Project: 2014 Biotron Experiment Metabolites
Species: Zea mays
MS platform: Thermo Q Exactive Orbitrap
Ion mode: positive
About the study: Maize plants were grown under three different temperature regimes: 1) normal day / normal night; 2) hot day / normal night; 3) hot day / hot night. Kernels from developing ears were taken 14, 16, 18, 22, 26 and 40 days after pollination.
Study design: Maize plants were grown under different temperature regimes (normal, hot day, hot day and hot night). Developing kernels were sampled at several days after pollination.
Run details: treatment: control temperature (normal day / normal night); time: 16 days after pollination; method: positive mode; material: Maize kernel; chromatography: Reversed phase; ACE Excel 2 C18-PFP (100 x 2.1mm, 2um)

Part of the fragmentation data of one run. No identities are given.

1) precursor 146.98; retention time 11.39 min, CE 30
64.928;9
97.008;5
122.020;6
123.965;45
124.015;100
142.025;30
146.980;5

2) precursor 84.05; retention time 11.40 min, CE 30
50.028;100

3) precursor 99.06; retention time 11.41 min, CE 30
57.046;95
58.030;4
99.056;100

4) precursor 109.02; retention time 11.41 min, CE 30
77.999;4
86.007;5
87.005;100
96.010;28

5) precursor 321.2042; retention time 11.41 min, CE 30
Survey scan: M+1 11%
146.055;5
275.115;5
304.374;5
321.204;100

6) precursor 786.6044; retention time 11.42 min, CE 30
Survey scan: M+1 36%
86.097;6
184.074;100

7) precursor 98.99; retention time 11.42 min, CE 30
57.046;100

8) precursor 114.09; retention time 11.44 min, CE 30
71.030;100
80.035;46
114.092;22

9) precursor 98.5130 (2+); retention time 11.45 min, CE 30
57.046;100
58.030;5
116.995;7

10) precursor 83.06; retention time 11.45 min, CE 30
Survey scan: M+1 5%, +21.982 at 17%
65.229;24
67.652;22
74.459;24
75.410;24
83.061;100

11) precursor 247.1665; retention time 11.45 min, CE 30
124.087;100

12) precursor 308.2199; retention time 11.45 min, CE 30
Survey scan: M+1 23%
51.237;15
66.130;11
71.289;13
81.489;13
109.245;12
114.464;12
178.680;12
199.466;12
267.403;16
277.337;13
308.219;100
